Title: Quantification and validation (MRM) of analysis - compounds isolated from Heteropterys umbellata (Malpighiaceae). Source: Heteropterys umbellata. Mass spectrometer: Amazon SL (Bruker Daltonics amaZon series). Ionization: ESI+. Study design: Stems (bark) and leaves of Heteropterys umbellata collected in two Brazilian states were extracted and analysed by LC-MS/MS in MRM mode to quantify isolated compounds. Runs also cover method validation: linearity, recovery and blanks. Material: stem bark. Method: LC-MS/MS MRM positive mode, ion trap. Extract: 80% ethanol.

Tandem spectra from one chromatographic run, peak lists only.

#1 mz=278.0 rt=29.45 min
276.2/17
278.0/100
278.2/11

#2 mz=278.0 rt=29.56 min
276.3/12
278.1/100
278.3/15

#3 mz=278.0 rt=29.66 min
275.5/3
275.7/5
276.0/34
278.0/100
278.2/34

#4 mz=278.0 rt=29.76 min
275.7/4
276.0/28
276.2/5
278.0/100
278.2/33

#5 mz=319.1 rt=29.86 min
317.0/20
319.0/100

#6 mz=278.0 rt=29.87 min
276.1/35
278.0/100
278.3/68

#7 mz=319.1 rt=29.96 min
317.0/29
317.2/14
319.0/100

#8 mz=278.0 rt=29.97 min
276.1/73
278.0/100
278.3/49

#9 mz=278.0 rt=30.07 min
276.1/67
278.0/100
278.2/49

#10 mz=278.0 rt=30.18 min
137.0/5
276.1/55
278.0/100
278.2/87

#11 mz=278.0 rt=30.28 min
137.0/4
276.1/64
278.2/100

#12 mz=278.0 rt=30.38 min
275.9/16
276.2/33
278.1/100
278.3/21

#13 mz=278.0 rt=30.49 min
276.0/35
276.2/2
278.2/100

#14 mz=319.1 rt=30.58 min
279.1/15
317.1/33
319.2/100

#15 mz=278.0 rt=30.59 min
275.2/16
276.1/19
278.1/100
278.2/9

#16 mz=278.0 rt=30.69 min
275.2/21
276.1/37
278.1/100
278.3/24

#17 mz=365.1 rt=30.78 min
363.1/31
365.2/100
365.4/2

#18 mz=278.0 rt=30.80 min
276.0/56
276.5/20
278.0/96
278.3/100

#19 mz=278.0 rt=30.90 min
275.7/7
276.0/31
276.2/10
276.5/10
278.0/100
278.3/48

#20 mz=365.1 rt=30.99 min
363.3/70
365.2/100

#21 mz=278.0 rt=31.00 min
275.7/18
276.2/71
278.0/100
278.3/16

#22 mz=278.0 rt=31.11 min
275.8/13
276.2/55
278.1/100
278.2/51

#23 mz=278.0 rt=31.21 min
276.1/35
278.2/100

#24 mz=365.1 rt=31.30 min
363.2/49
365.2/100

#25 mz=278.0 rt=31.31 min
276.1/96
278.0/100
278.2/97

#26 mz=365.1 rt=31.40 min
363.2/34
365.1/100

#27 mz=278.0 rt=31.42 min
276.1/83
278.0/100
278.2/76

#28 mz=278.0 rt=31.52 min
276.1/73
278.2/100

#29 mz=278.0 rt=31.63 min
276.0/19
278.2/100

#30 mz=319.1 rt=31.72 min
317.1/32
319.0/100
319.3/35

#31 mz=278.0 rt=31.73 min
276.2/41
278.1/100
278.3/9

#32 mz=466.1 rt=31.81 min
464.2/100
466.3/12

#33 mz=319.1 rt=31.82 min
317.1/6
319.1/100
319.3/31

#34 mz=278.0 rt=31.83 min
276.2/31
278.1/100

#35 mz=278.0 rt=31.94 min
276.2/62
278.2/100

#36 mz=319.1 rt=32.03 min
317.2/100
318.8/10

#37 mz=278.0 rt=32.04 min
276.2/97
278.1/100

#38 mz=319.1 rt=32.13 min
318.5/6
319.0/100

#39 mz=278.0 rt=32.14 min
276.1/94
278.1/100

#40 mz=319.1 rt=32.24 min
319.0/100

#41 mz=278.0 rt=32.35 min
275.5/19
276.1/48
276.3/9
278.1/100

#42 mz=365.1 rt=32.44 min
363.0/2
365.2/100

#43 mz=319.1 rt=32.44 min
317.2/60
319.1/100

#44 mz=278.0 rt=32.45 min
275.5/24
276.1/76
276.2/25
277.9/100
278.2/45

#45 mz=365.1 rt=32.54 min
363.1/38
365.2/100

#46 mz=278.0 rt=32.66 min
277.1/100
277.3/7
278.1/27
278.3/11

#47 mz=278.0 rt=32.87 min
276.2/6
278.2/100
278.4/8

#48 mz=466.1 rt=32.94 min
464.3/100
466.3/37

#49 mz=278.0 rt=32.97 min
276.0/10
278.1/100
278.4/5

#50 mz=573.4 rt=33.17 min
181.1/58
235.0/36
239.0/48
271.0/46
295.1/43
296.4/42
313.1/81
353.2/53
369.1/39
381.3/58
427.3/54
536.4/40
555.3/76
556.6/100

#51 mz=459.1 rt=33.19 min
193.0/32
197.0/65
239.0/38
251.1/29
253.0/38
255.1/57
269.1/42
311.1/87
329.2/30
353.2/41
385.1/100
423.3/55
440.2/31
441.2/95

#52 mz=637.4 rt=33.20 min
269.1/35
281.1/42
283.0/43
285.2/57
345.1/54
357.1/48
365.3/37
369.1/42
431.1/35
563.2/47
581.4/39
603.3/36
609.7/44
619.4/100

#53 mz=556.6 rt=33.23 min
177.1/35
207.1/48
229.2/39
230.2/99
230.6/9
250.1/66
273.2/100
273.6/9
279.2/26
309.2/27
399.2/49
416.1/14
492.1/36
538.4/77

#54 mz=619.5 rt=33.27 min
277.2/26
291.2/62
291.6/6
319.2/40
444.3/54
444.7/6
515.1/29
583.4/100
583.8/11

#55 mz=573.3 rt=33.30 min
197.0/54
255.0/49
267.0/52
283.1/100
295.2/49
313.0/77
357.1/64
367.2/59
369.2/61
383.1/56
417.2/46
502.3/47
555.4/59
556.3/47

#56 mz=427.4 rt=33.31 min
169.1/20
209.0/15
257.1/13
267.0/41
279.1/15
295.1/14
311.1/11
325.2/11
339.1/22
353.2/25
408.2/100
408.6/13
409.2/36
409.6/13

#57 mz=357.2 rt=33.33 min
136.3/22
137.2/14
153.2/15
197.0/30
199.3/16
209.0/100
225.0/29
239.1/19
265.1/25
271.0/19
315.3/18
333.3/81
339.1/39
357.0/86

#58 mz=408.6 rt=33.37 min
139.2/11
145.2/30
170.9/59
171.3/6
174.2/46
177.2/39
229.2/37
241.1/16
283.1/37
363.1/52
373.2/35
390.2/13
391.3/100
391.7/11

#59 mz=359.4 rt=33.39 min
113.2/2
311.3/8
311.7/1
314.3/3
331.3/12
331.7/1
332.3/3
341.2/4
359.4/100
359.8/12

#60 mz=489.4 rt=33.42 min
209.1/88
265.1/31
267.1/40
269.1/81
283.1/100
296.2/30
307.1/30
329.1/36
341.2/41
415.1/61
453.2/53
470.2/57
471.2/43
481.2/33

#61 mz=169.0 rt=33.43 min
81.8/6
109.4/100
109.8/23
110.3/17
123.3/32
123.7/7
141.2/18
151.1/47
151.5/8
152.3/5
169.3/6

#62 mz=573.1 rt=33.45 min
195.1/24
208.9/32
237.1/35
255.1/22
261.0/24
267.1/71
302.1/22
311.1/25
369.3/23
385.0/24
401.0/31
499.3/57
537.4/35
555.4/100

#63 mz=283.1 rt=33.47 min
122.2/6
209.0/100
209.3/24
250.9/11
265.2/7
